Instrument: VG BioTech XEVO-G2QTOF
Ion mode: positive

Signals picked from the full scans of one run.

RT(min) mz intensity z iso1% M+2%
7.21 110.520 3.1e2 - - -
7.22 141.958 6.4e2 - - -
7.22 111.521 3.9e2 - - -
7.22 171.993 3.5e2 - - -
7.23 182.985 5.8e2 - - -
7.23 199.989 4.4e2 - - -
7.23 158.002 3.2e2 - - -
7.23 158.151 3.1e2 - - -
7.23 158.156 3.0e2 - - -
7.23 141.960 3.9e2 - - -
7.24 182.985 4.7e2 - - -
7.24 110.520 2.8e2 - - -
7.24 130.007 2.7e2 - - -
7.24 111.520 3.7e2 - - -
7.24 156.965 3.1e2 - - -
7.24 184.986 5.0e2 - - -
7.25 111.524 3.2e2 - - -
7.26 171.146 2.9e2 - - -
7.26 158.005 3.8e2 - - -
7.27 141.961 4.9e2 - - -
7.27 288.291 3.5e2 - - -
7.27 113.963 3.5e2 - - -
7.27 176.972 2.7e2 - - -
7.29 154.990 4.3e2 - - -
7.29 223.065 2.8e2 - - -
7.29 182.985 5.2e2 - - -
7.29 184.990 4.0e2 - - -
7.30 184.985 5.0e2 - - -
7.30 139.988 3.1e2 - - -
7.30 130.008 2.9e2 - - -
7.31 141.957 5.0e2 - - -
7.31 199.985 2.9e2 - - -
7.31 169.978 3.6e2 - - -
7.31 335.061 2.8e2 - - -
7.32 110.521 2.8e2 - - -
7.32 140.997 3.9e2 - - -
7.32 182.990 3.4e2 - - -
7.32 159.968 2.8e2 - - -
7.33 137.987 3.1e2 - - -
7.33 184.988 4.1e2 - - -
7.34 141.000 5.3e2 - - -
7.34 111.521 3.9e2 - - -
7.34 199.989 3.8e2 - - -
7.34 158.030 4.7e2 - - -
7.35 141.959 5.3e2 - - -
7.36 139.987 3.0e2 - - -
7.37 111.519 3.9e2 - - -
7.37 110.521 3.5e2 - - -
7.38 113.016 3.1e2 - - -
7.38 156.970 2.7e2 - - -
7.38 110.520 3.6e2 - - -
7.38 158.002 4.1e2 - - -
7.39 141.957 3.3e2 - - -
7.39 159.969 2.8e2 - - -
7.39 113.962 2.8e2 - - -
7.40 111.521 5.2e2 - - -
7.40 171.993 2.9e2 - - -
7.40 171.147 3.8e2 - - -
7.41 137.989 2.7e2 - - -
7.41 154.993 3.4e2 - - -
7.41 158.005 2.8e2 - - -
7.42 169.976 3.3e2 - - -
7.43 154.989 4.0e2 - - -
7.43 110.521 3.3e2 - - -
7.43 199.988 4.9e2 1 22 -
7.44 184.988 4.0e2 - - -
7.44 171.995 3.2e2 - - -
7.45 158.003 5.0e2 - - -
7.45 139.985 4.1e2 - - -
7.45 182.985 5.4e2 - - -
7.46 171.150 3.3e2 - - -
7.46 159.966 2.8e2 - - -
7.47 113.017 3.1e2 - - -
7.47 111.519 3.4e2 - - -
7.47 184.987 5.4e2 - - -
7.47 182.987 4.2e2 - - -
7.48 113.964 3.3e2 - - -
7.48 171.993 3.1e2 - - -
7.48 159.963 3.3e2 - - -
7.50 109.522 2.8e2 - - -
7.50 112.518 3.9e2 - - -
7.51 128.951 3.7e2 - - -
7.52 171.991 3.0e2 - - -
7.52 112.520 3.1e2 - - -
7.53 199.993 3.2e2 - - -
7.53 171.150 3.0e2 - - -
7.53 154.990 3.7e2 - - -
7.54 137.987 3.5e2 - - -
7.54 139.988 3.5e2 - - -
7.54 169.977 2.8e2 - - -
7.55 113.015 2.8e2 - - -
7.55 184.986 5.8e2 - - -
7.55 111.521 5.2e2 - - -
7.56 186.953 4.6e2 - - -
7.56 128.952 3.0e2 - - -
7.57 171.992 3.6e2 - - -
7.57 110.522 3.3e2 - - -
7.57 112.518 2.7e2 - - -
7.57 169.976 4.4e2 - - -
7.58 111.525 2.9e2 - - -
7.58 214.254 3.4e2 - - -
7.59 214.251 3.0e2 - - -
7.59 113.964 3.4e2 - - -
7.61 171.995 3.2e2 - - -
7.61 158.003 4.9e2 - - -
7.62 141.959 5.2e2 - - -
7.62 169.977 3.0e2 - - -
7.62 139.988 3.6e2 - - -
7.63 110.522 2.9e2 - - -
7.64 228.268 3.6e2 - - -
7.64 137.984 2.8e2 - - -
7.64 159.962 3.0e2 - - -
7.64 154.991 4.8e2 - - -
7.65 288.293 3.0e2 - - -
7.66 112.518 2.7e2 - - -
7.66 137.988 3.7e2 - - -
7.66 171.992 2.9e2 - - -
7.67 199.988 4.0e2 - - -
7.67 112.518 3.0e2 - - -
7.67 184.982 2.9e2 - - -
7.67 176.972 2.8e2 - - -
7.67 113.016 3.3e2 - - -
7.68 113.964 3.8e2 - - -
7.68 139.987 3.8e2 - - -
7.69 137.985 4.2e2 - - -
7.69 182.983 4.8e2 - - -
7.69 158.004 3.6e2 - - -
7.69 154.988 3.0e2 - - -
7.69 128.950 3.8e2 - - -
7.69 171.151 2.8e2 - - -
7.69 158.000 3.7e2 - - -
7.69 169.979 2.8e2 - - -
7.70 154.990 4.8e2 - - -
7.70 110.522 3.9e2 - - -
7.71 139.989 2.9e2 - - -
7.72 199.991 3.1e2 - - -
7.73 171.994 4.1e2 - - -
7.74 158.004 3.2e2 - - -
7.74 169.979 3.4e2 - - -
7.75 112.520 3.2e2 - - -
7.75 149.024 5.6e2 - - -
7.75 171.150 3.0e2 - - -
7.76 149.020 4.2e2 - - -
7.76 128.951 3.7e2 - - -
7.76 182.983 4.1e2 - - -
7.76 177.055 4.6e2 - - -
7.77 199.994 2.7e2 - - -
7.78 186.982 3.3e2 - - -
7.78 110.522 3.3e2 - - -
7.78 111.521 5.0e2 - - -
7.78 171.992 2.9e2 - - -
7.78 184.984 4.8e2 - - -
7.78 199.989 4.1e2 - - -
7.80 137.988 3.0e2 - - -
7.80 169.977 4.1e2 - - -
7.80 149.027 3.2e2 - - -
7.81 171.149 3.8e2 - - -
7.81 159.965 3.3e2 - - -
7.82 186.983 3.4e2 - - -
7.83 113.017 3.1e2 - - -
7.84 128.950 4.3e2 - - -
7.84 137.987 3.5e2 - - -
7.85 141.956 3.5e2 - - -
7.85 112.519 2.9e2 - - -
7.85 158.003 2.9e2 - - -
7.86 184.982 3.2e2 - - -
7.87 159.962 3.0e2 - - -
7.88 158.004 3.2e2 - - -
7.88 112.520 2.9e2 - - -
7.88 113.963 4.1e2 - - -
7.89 186.979 3.1e2 - - -
7.89 111.521 4.5e2 - - -
7.89 199.988 4.0e2 - - -
7.89 182.985 5.8e2 - - -
7.90 128.951 4.0e2 - - -
7.91 171.993 3.6e2 - - -
7.91 112.519 2.7e2 - - -
7.92 154.991 4.5e2 - - -
7.92 171.149 3.0e2 - - -
7.92 169.975 3.8e2 - - -
7.92 159.964 2.9e2 1 19 -
7.94 111.521 4.3e2 - - -
7.94 169.979 3.3e2 - - -
7.95 171.994 3.2e2 - - -
7.95 199.989 4.8e2 - - -
7.96 158.003 4.2e2 - - -
7.96 199.986 3.1e2 - - -
7.97 111.523 5.5e2 - - -
7.97 111.520 4.9e2 - - -
7.97 199.987 3.9e2 - - -
7.98 159.965 3.6e2 - - -
7.99 186.983 2.9e2 - - -
7.99 141.959 4.6e2 - - -
7.99 128.951 4.1e2 - - -
7.99 113.017 2.9e2 - - -
7.99 111.522 5.1e2 - - -
8.00 171.991 3.1e2 - - -
8.01 139.988 3.3e2 - - -
8.01 199.987 4.3e2 - - -
8.01 171.150 3.3e2 1 15 -
8.02 158.007 2.7e2 - - -
8.03 199.988 4.1e2 - - -
8.04 111.523 5.0e2 - - -
8.04 169.978 4.2e2 - - -
8.04 141.963 3.3e2 - - -
8.05 113.019 3.0e2 - - -
8.06 182.987 5.0e2 1 23 -
8.07 169.979 2.8e2 - - -
8.07 109.023 2.9e2 - - -
8.08 110.521 3.1e2 - - -
8.08 158.004 4.0e2 - - -
8.09 171.991 3.0e2 - - -
8.09 139.988 3.2e2 - - -
8.09 113.017 3.9e2 - - -
8.09 199.991 3.6e2 - - -
8.10 182.985 6.3e2 - - -
8.10 158.001 2.9e2 - - -
8.10 140.995 2.8e2 - - -
8.10 137.989 2.8e2 - - -
8.11 137.987 2.9e2 - - -
8.12 111.521 4.7e2 - - -
8.12 112.519 2.8e2 - - -
8.12 153.982 3.2e2 - - -
8.12 171.148 3.0e2 - - -
8.13 112.517 2.8e2 - - -
8.13 139.989 3.2e2 - - -
8.13 113.965 3.1e2 - - -
8.14 128.951 3.9e2 - - -
8.14 186.984 3.3e2 - - -
8.15 110.521 3.1e2 - - -
8.15 169.981 2.8e2 - - -
8.16 184.990 3.7e2 - - -
8.16 279.095 3.1e2 - - -
8.16 186.982 3.0e2 - - -
8.17 158.006 3.8e2 - - -
8.17 110.525 3.0e2 - - -
8.20 214.127 2.9e2 - - -
8.21 139.991 4.0e2 - - -
8.21 186.980 2.7e2 - - -
8.21 141.983 2.8e2 - - -
8.21 199.991 4.6e2 - - -
8.22 158.003 4.1e2 - - -
8.22 139.989 4.1e2 - - -
8.23 113.964 3.6e2 - - -
8.23 110.523 2.9e2 - - -
8.23 169.977 3.3e2 - - -
8.24 171.993 3.2e2 - - -
8.25 182.963 3.0e2 - - -
8.25 110.520 4.1e2 - - -
8.25 171.149 3.0e2 - - -
8.25 199.989 3.7e2 - - -
8.25 154.992 3.4e2 - - -
8.25 186.981 3.1e2 - - -
8.26 137.986 3.1e2 - - -
8.27 113.017 3.2e2 - - -
8.28 154.991 4.6e2 - - -
8.28 184.992 4.3e2 - - -
8.28 159.965 3.2e2 - - -
8.28 112.518 3.0e2 - - -
8.29 110.522 3.6e2 - - -
8.29 113.965 3.0e2 - - -
8.30 171.149 2.9e2 - - -
8.30 175.123 2.9e2 - - -
8.30 154.995 3.4e2 - - -
8.31 169.979 2.8e2 - - -
8.32 199.990 2.8e2 - - -
8.32 130.969 5.5e2 - - -
8.32 153.983 2.8e2 - - -
8.32 113.017 3.6e2 - - -
8.32 169.980 3.0e2 - - -
8.32 139.991 3.0e2 - - -
8.32 186.984 2.9e2 - - -
8.33 137.987 3.5e2 - - -
8.33 199.987 2.9e2 - - -
8.34 169.978 3.0e2 - - -
8.34 184.991 2.7e2 - - -
8.35 158.005 3.1e2 - - -
8.35 156.966 3.2e2 - - -
8.36 128.950 3.4e2 - - -
8.36 112.519 4.0e2 - - -
8.36 100.510 3.0e2 - - -
8.36 158.005 3.3e2 - - -
8.37 199.987 3.2e2 - - -
8.38 186.982 2.7e2 - - -
8.38 139.987 3.8e2 - - -
8.39 186.985 2.8e2 - - -
8.39 158.001 3.6e2 - - -
8.40 199.992 3.1e2 - - -
8.41 171.152 3.6e2 - - -
8.41 111.522 6.4e2 - - -
8.41 169.978 3.4e2 - - -
8.42 110.520 4.4e2 - - -
8.42 158.004 3.9e2 - - -
8.43 159.965 3.5e2 - - -
8.43 113.963 3.9e2 - - -
8.43 110.522 3.2e2 - - -
8.43 186.982 3.0e2 - - -
8.43 171.150 2.9e2 - - -
8.43 139.988 4.8e2 - - -
8.44 141.959 5.3e2 - - -
8.44 156.967 2.8e2 - - -
8.46 113.016 3.0e2 - - -
8.46 169.979 3.4e2 - - -
8.47 128.954 2.9e2 - - -
8.47 129.128 3.7e2 - - -
8.48 111.525 4.7e2 - - -
8.48 137.988 2.8e2 - - -
8.48 159.966 3.0e2 - - -
8.49 141.981 2.8e2 - - -
8.50 112.519 3.4e2 - - -
8.51 113.017 3.9e2 - - -
8.51 186.981 4.1e2 - - -
8.52 199.989 3.7e2 - - -
8.52 130.967 4.8e2 - - -
8.52 111.523 5.5e2 - - -
8.52 113.963 3.4e2 - - -
8.53 111.519 3.0e2 - - -
8.53 139.984 2.9e2 - - -
8.54 128.951 3.1e2 - - -
8.56 158.005 3.0e2 - - -
8.56 199.988 3.1e2 - - -
8.56 110.524 3.1e2 - - -
8.57 159.963 3.0e2 - - -
8.57 141.983 2.8e2 - - -
8.57 154.990 3.7e2 - - -
8.57 139.988 5.0e2 - - -
8.57 111.525 4.6e2 - - -
8.59 195.994 2.7e2 - - -
8.59 182.986 6.1e2 1 19 -
8.59 186.983 2.7e2 - - -
8.59 171.993 2.7e2 - - -
8.60 199.987 3.8e2 - - -
8.60 219.174 6.4e2 - - -
8.61 110.522 3.8e2 - - -
8.61 199.990 3.9e2 - - -
8.61 139.991 3.5e2 - - -
8.62 169.977 2.9e2 - - -
8.62 154.992 4.0e2 - - -
8.63 137.988 3.6e2 - - -
8.63 182.990 3.6e2 - - -
8.63 220.179 2.8e2 - - -
8.64 186.982 2.9e2 - - -
8.65 353.269 3.7e2 - - -
8.66 182.985 5.9e2 - - -
8.66 113.015 3.6e2 - - -
8.66 143.960 3.0e2 - - -
8.67 128.951 2.9e2 - - -
8.67 199.989 3.5e2 - - -
8.67 154.992 3.6e2 - - -
8.68 139.993 3.2e2 - - -
8.68 111.116 2.8e2 - - -
8.68 110.521 3.1e2 - - -
8.68 159.967 2.8e2 - - -
8.68 353.273 2.9e2 - - -
8.68 158.004 3.8e2 - - -
8.70 171.993 2.7e2 - - -
8.70 199.988 2.7e2 - - -
8.70 139.988 4.0e2 - - -
8.70 111.118 3.5e2 - - -
8.71 186.983 3.1e2 - - -
8.72 169.980 2.9e2 - - -
8.72 219.175 4.9e2 - - -
8.72 110.522 2.8e2 - - -
8.73 113.964 3.7e2 - - -
8.73 199.990 2.9e2 - - -
8.73 139.988 4.7e2 - - -
8.73 154.992 3.5e2 - - -
8.73 171.149 3.1e2 - - -
8.74 140.997 3.2e2 - - -
8.74 113.021 2.7e2 - - -
8.74 141.963 3.3e2 - - -
8.74 112.518 3.1e2 - - -
8.75 186.983 3.6e2 - - -
8.75 111.521 5.1e2 - - -
8.75 110.523 3.4e2 - - -
8.75 113.018 3.8e2 - - -
8.76 182.986 6.6e2 - - -
8.76 154.989 3.7e2 - - -
8.76 171.994 3.3e2 - - -
8.76 112.519 4.1e2 - - -
8.77 154.992 3.6e2 - - -
8.77 111.523 6.3e2 - - -
8.78 140.996 3.0e2 - - -
8.78 113.964 3.2e2 - - -
8.79 128.952 2.7e2 - - -
8.79 143.959 3.5e2 - - -
8.79 186.988 2.7e2 - - -
8.80 199.989 3.6e2 - - -
8.80 154.993 3.4e2 1 13 -
8.80 241.887 2.7e2 - - -
8.81 141.959 5.9e2 - - -
8.81 186.981 3.6e2 - - -
8.82 112.521 4.1e2 - - -
8.83 154.991 3.5e2 - - -
8.84 110.523 3.4e2 - - -
8.84 113.964 3.4e2 - - -
8.85 130.966 4.9e2 - - -
8.85 213.151 3.5e2 - - -
8.86 140.995 3.1e2 - - -
8.86 141.962 4.2e2 - - -
